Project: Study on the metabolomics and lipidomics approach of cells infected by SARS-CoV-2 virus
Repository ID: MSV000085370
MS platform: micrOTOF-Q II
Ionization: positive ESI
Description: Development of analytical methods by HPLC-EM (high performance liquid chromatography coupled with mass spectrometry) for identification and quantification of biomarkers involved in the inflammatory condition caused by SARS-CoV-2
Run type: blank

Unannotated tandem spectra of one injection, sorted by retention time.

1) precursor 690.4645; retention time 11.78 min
{(98.9819,3.90);(104.1090,1.97);(124.9947,13.39);(184.0746,4.31);(605.3959,1.58);(673.4248,9.65);(675.4327,4.82);(676.4600,2.63);(688.5071,2.10);(690.4635,100.00)}

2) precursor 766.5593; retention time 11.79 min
{(184.0941,8.41);(623.4969,34.28);(624.4997,25.07);(625.5073,34.69);(626.5192,13.71);(627.5396,27.59);(628.5174,8.25);(763.6061,15.10);(764.4860,15.52);(766.5642,100.00)}

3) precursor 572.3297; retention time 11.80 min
{(124.9938,29.42);(184.0660,15.30);(327.1876,12.24);(365.3000,16.71);(371.2271,59.52);(372.2283,15.53);(374.2390,12.47);(425.3239,12.47);(537.4418,12.47);(572.3243,100.00)}

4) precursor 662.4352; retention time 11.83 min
{(104.1019,10.76);(124.9937,9.53);(383.1322,8.61);(478.3373,9.22);(606.3705,8.71);(607.4085,11.27);(607.5266,9.12);(647.4233,19.17);(649.4241,16.30);(662.4424,100.00)}

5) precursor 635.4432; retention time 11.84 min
{(124.9966,85.07);(279.1725,100.00);(299.1982,66.68);(395.2578,68.97);(470.3175,78.16);(510.3550,71.25);(617.4055,89.64);(619.3797,76.99);(621.3923,72.42);(632.6024,100.00)}

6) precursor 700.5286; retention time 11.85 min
{(117.0852,12.76);(124.9958,72.37);(184.0679,51.02);(313.3007,13.81);(503.3161,18.18);(683.5311,100.00);(684.5172,36.88);(685.5036,34.61);(687.4351,13.29);(698.6062,17.66)}

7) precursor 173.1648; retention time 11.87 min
{(100.0675,32.40);(117.0905,45.24);(125.8394,5.03);(130.1583,100.00);(138.0699,9.50)}

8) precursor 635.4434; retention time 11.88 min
{(117.0891,47.76);(124.9893,34.33);(291.2193,51.75);(452.3202,40.29);(470.3288,36.33);(493.3739,100.00);(494.3786,35.32);(526.3551,35.81);(619.3619,35.81);(621.3823,62.17)}

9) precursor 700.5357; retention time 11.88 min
{(104.1015,22.34);(115.0767,15.92);(124.9937,26.02);(184.0697,33.80);(459.2620,22.34);(503.3031,40.59);(586.4116,23.30);(683.5202,100.00);(684.5291,32.82);(685.4886,15.34)}

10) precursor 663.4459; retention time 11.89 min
{(124.9975,36.28);(184.0739,31.87);(341.1247,23.07);(537.3303,44.46);(578.3749,25.79);(606.4120,24.33);(621.4374,46.35);(649.4280,90.21);(650.4213,26.22);(663.4427,100.00)}

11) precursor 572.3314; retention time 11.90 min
{(86.0840,16.46);(101.1140,14.28);(124.9983,17.08);(328.1982,26.39);(341.2974,12.11);(371.2275,78.27);(410.3638,12.42);(425.3210,15.53);(555.4864,13.66);(572.3348,100.00)}

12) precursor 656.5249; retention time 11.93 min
{(133.0799,9.52);(313.3088,27.69);(357.3509,9.52);(415.2550,23.07);(419.3362,8.63);(459.2679,22.33);(461.2716,8.78);(639.4922,63.09);(640.4898,19.20);(656.5250,100.00)}

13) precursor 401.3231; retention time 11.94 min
{(100.1075,39.38);(107.0824,24.34);(113.0985,34.08);(125.0918,21.68);(277.2201,100.00);(295.2229,90.72);(296.2324,42.48);(347.3015,20.80);(365.3223,31.42);(366.3085,57.08)}

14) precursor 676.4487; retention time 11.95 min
{(124.9994,16.63);(383.1407,27.37);(439.2089,51.17);(495.2722,21.40);(607.3876,31.47);(661.4245,100.00);(662.4300,49.61);(663.4478,94.14);(674.4426,34.01);(676.4577,64.21)}

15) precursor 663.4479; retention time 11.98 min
{(383.1342,81.45);(439.2023,42.43);(537.3333,86.34);(551.3258,36.09);(606.4175,32.67);(607.4028,52.91);(608.3877,32.67);(648.4015,31.47);(649.4200,88.03);(663.4386,100.00)}

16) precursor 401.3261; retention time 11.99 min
{(91.0515,45.65);(100.1058,77.54);(105.0683,65.92);(113.0933,51.46);(121.1034,34.79);(187.1322,41.31);(277.2358,100.00);(295.2269,98.54);(299.2612,60.16);(382.3491,39.14)}

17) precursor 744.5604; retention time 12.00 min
{(124.9981,18.12);(184.0718,12.81);(547.3239,18.48);(603.5273,54.25);(604.5378,24.40);(605.5291,8.58);(727.5479,18.24);(728.5210,10.75);(742.4891,100.00);(744.5675,98.29)}

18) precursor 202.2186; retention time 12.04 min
{(54.9387,20.51);(100.1061,100.00);(123.0244,9.40);(142.1541,22.22)}

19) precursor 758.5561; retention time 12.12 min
{(98.9876,1.20);(124.9973,10.62);(184.0768,2.48);(494.2501,0.97);(495.6906,1.11);(539.3156,1.00);(558.1655,1.31);(652.5801,1.11);(755.0800,1.00);(758.5674,100.00)}

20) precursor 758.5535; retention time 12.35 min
{(104.1047,38.81);(124.9972,100.00);(184.0752,99.35);(281.0245,26.98);(343.9879,19.08);(387.2247,26.32);(578.5129,21.05);(661.4742,23.69);(712.7292,24.34);(756.5367,25.00)}

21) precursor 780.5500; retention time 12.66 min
{(146.9940,7.43);(165.1258,5.31);(184.0679,5.62);(419.2503,7.14);(568.8827,6.98);(577.5184,5.92);(723.4849,8.50);(757.5178,5.31);(761.5574,6.22);(780.5465,100.00)}

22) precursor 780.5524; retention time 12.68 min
{(95.0833,15.36);(127.0730,4.33);(146.9854,20.47);(440.6604,4.33);(597.4835,10.63);(600.5098,8.27);(721.4585,5.91);(722.4989,5.12);(723.4827,11.42);(780.5561,100.00)}

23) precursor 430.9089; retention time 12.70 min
{(75.9461,5.38);(156.1139,9.68);(158.8909,6.99);(158.9625,100.00);(294.9403,20.97)}

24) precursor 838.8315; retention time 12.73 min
{(158.9632,14.31);(294.9352,5.17);(430.9157,100.00);(431.9163,16.93);(702.8347,4.12)}

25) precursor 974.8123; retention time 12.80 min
{(158.9625,9.59);(362.9224,6.12);(430.9091,100.00);(431.9207,31.96);(432.9117,11.71);(566.8808,17.75);(702.8610,7.93);(703.8983,4.31);(838.8227,4.31)}

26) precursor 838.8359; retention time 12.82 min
{(430.9122,100.00);(431.9133,30.83);(432.9138,14.70);(566.9010,8.42)}

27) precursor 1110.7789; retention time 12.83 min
{(158.9686,6.60);(294.9399,6.68);(430.9106,100.00);(431.9110,6.23);(566.8860,31.40);(702.8630,22.47);(838.8407,51.27);(839.8354,7.84);(974.8234,4.14)}

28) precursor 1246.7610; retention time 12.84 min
{(158.9637,6.65);(294.9359,9.22);(430.9129,100.00);(431.9179,8.48);(566.8979,5.58);(702.8608,38.28);(838.8389,21.20);(839.8433,4.71);(974.8115,43.82);(1110.7927,5.46)}

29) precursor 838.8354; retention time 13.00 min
{(430.9147,100.00);(431.9123,30.59);(432.9120,16.08);(566.8830,5.61)}

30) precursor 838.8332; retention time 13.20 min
{(158.9632,6.04);(430.9138,100.00);(431.9137,21.94);(432.9164,10.74)}
